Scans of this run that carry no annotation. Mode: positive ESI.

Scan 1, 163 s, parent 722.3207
# Major, > 20 %
331.1513, 428.2086, 429.2103
# Minor, ≤ 20 %
217.1015, 226.1021, 244.1136, 267.1024, 295.0999, 314.1599, 323.1615, 328.1555, 341.1730, 392.1568, 722.3195

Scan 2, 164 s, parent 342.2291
# Major, > 20 %
70.0295, 229.1381
# Minor, ≤ 20 %
86.0635, 183.1288, 230.1413

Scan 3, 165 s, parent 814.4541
# Major, > 20 %
211.1262, 217.1011, 244.1141, 312.1812, 318.1557, 528.3010, 529.3038, 597.3242
# Minor, ≤ 20 %
183.1287, 294.1697, 313.1842, 383.1855, 496.2740, 598.3273

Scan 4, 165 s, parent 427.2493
# Major, > 20 %
127.0598, 128.0803, 139.0976, 155.0580, 167.0959, 185.1082, 195.0933, 213.1054, 215.1213
# Minor, ≤ 20 %
70.0294, 157.1101, 169.0749, 216.1244, 272.1468

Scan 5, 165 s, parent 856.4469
# Major, > 20 %
284.1117, 369.2059, 397.2020, 496.2741, 643.3308, 644.3342, 856.4454
# Minor, ≤ 20 %
186.1036, 244.1138, 285.1146, 398.2049, 610.3206, 709.3897, 853.4887

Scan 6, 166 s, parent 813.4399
# Major, > 20 %
183.1286, 211.1262, 217.1008, 244.1138, 294.1695, 312.1810, 318.1556, 528.3006, 529.3041, 597.3239, 813.4382
# Minor, ≤ 20 %
313.1837, 440.2455, 598.3260

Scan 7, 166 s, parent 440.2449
# Major, > 20 %
147.0520, 169.1115, 244.1136
# Minor, ≤ 20 %
70.0293, 86.0632, 120.0532, 129.0754, 130.0233, 136.0497, 167.1319, 197.1091, 211.1257, 227.0862, 245.1165

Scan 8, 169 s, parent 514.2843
# Major, > 20 %
229.1381
# Minor, ≤ 20 %
70.0294, 159.0533, 183.1288, 187.0511, 230.1413

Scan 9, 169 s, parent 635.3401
# Major, > 20 %
217.1019, 314.1602
# Minor, ≤ 20 %
70.0294, 86.0637, 183.1287, 211.1261, 218.1047, 245.1127, 277.0722, 296.1485, 315.1635, 391.2266, 419.2231, 427.2496

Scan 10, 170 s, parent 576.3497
# Major, > 20 %
110.0421, 178.1130, 183.1287, 211.1261, 223.1384, 251.1354, 326.1972
# Minor, ≤ 20 %
116.0424, 212.1291, 224.1414, 229.1382, 252.1382, 461.2830, 576.3492

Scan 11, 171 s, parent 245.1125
# Major, > 20 %
120.0529, 154.0500
# Minor, ≤ 20 %
70.0295, 98.0287, 103.0240, 148.0510, 153.0421, 155.0531, 172.0905, 217.1162, 245.1125

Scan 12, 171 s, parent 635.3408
# Major, > 20 %
217.1024, 314.1601
# Minor, ≤ 20 %
70.0294, 86.0638, 183.1284, 195.0677, 211.1263, 245.1127, 277.0717, 292.1177, 296.1485, 308.1607, 315.1631, 633.3621

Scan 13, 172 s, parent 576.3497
# Major, > 20 %
110.0421, 178.1129, 183.1287, 211.1261, 223.1384, 229.1383, 251.1356, 326.1972
# Minor, ≤ 20 %
116.0421, 224.1412, 245.0987, 252.1382, 461.2828, 576.3490

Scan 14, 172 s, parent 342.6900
# Major, > 20 %
86.0637, 213.0689, 215.1213, 230.0969, 243.1185
# Minor, ≤ 20 %
70.0294, 72.0454, 102.0247, 133.0348, 183.1286, 185.1443, 197.1092, 216.1247, 244.1216

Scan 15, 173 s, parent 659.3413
# Major, > 20 %
217.1160, 245.0985
# Minor, ≤ 20 %
70.0295, 246.1020, 268.1517, 392.1750, 489.2309, 490.2343, 657.3234

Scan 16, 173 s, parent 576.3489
# Major, > 20 %
147.0520, 183.1286, 211.1260, 223.1382, 244.1137, 251.1355
# Minor, ≤ 20 %
110.0421, 120.0529, 178.1128, 191.0981, 219.0956, 227.0862, 245.1161, 326.1971

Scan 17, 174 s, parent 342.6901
# Major, > 20 %
70.0296, 86.0638, 183.0933, 185.1441, 213.0684, 215.1212, 243.1183
# Minor, ≤ 20 %
72.0455, 110.0416, 116.0425, 183.1286, 221.1324, 230.0981, 244.1201

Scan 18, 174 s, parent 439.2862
# Major, > 20 %
183.1284, 229.1381, 326.1971
# Minor, ≤ 20 %
70.0294, 86.0635, 98.0292, 126.0280, 195.0932, 211.1259, 230.1410, 327.2002

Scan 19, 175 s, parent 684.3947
# Major, > 20 %
215.1213, 230.0971, 243.1184, 356.2098
# Minor, ≤ 20 %
86.0634, 185.1442, 197.1091, 213.0691, 229.1382, 231.0823, 244.1206, 357.2120, 427.2861, 455.2811

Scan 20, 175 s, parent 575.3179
# Major, > 20 %
110.0419, 147.0523, 183.1286, 211.1262, 223.1385, 229.1383, 244.1139, 251.1354, 300.1797, 326.1976
# Minor, ≤ 20 %
70.0296, 86.0639, 120.0529, 245.1147

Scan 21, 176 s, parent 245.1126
# Major, > 20 %
120.0531, 154.0501
# Minor, ≤ 20 %
70.0295, 98.0290, 103.0240, 121.0559, 153.0421, 155.0532, 172.0903, 217.1156, 245.1128

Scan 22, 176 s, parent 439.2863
# Major, > 20 %
183.1286, 229.1382, 326.1971
# Minor, ≤ 20 %
70.0293, 86.0635, 98.0290, 126.0279, 195.0934, 211.1259, 230.1414, 327.1996

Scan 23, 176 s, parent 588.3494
# Major, > 20 %
122.0438, 183.1286, 211.1259, 235.1392, 263.1359, 326.1969, 473.2829
# Minor, ≤ 20 %
110.0419, 116.0421, 229.1378, 264.1389, 360.1947, 445.2867, 588.3486

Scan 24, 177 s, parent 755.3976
# Major, > 20 %
212.0849, 229.1382, 230.0968, 243.1183, 244.1143, 301.1389, 356.2093, 426.2533, 440.2455, 686.3993
# Minor, ≤ 20 %
215.1212, 245.1089, 313.1664, 441.2471

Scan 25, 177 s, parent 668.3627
# Major, > 20 %
212.0850, 229.1380, 440.2449
# Minor, ≤ 20 %
70.0292, 167.0591, 184.0875, 195.0569, 201.1047, 213.0878, 230.1412, 309.1362, 326.1614, 343.1884, 441.2486

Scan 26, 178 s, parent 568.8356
# Major, > 20 %
230.0970, 468.2416
# Minor, ≤ 20 %
70.0295, 129.0757, 133.0345, 213.0691, 226.1019, 231.0998, 339.1931, 469.2447

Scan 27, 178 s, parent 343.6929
# Major, > 20 %
70.0294, 112.0580, 155.0580, 169.0863, 186.1147, 197.0841, 214.1122, 229.1380, 311.1717
# Minor, ≤ 20 %
127.0597, 142.0724, 157.0851, 215.1147, 217.1160

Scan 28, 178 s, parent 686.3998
# Major, > 20 %
686.3999
# Minor, ≤ 20 %
157.0847, 169.0861, 197.0841, 229.1382, 230.0969, 243.1187, 356.2095, 413.2233, 556.2870, 573.3132, 574.3154, 669.3739, 670.3760

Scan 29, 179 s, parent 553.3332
# Major, > 20 %
200.1204, 229.1381, 326.1971, 327.2003
# Minor, ≤ 20 %
70.0294, 126.0279, 155.0945, 183.0920, 195.0932, 228.1176, 230.1413

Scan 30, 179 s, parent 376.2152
# Major, > 20 %
70.0295, 120.0529, 229.1379
# Minor, ≤ 20 %
103.0245, 121.0564, 183.1284, 217.1158, 230.1411

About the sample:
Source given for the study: Skin microbe isolates
Acquired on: impact HD
Setting: human skin isolate
Medium: TSB
Extract: SPE HLB, 100% MeOH elution
Material: culture extract of skin isolate
Study: Human Skin Microbiome Isolates
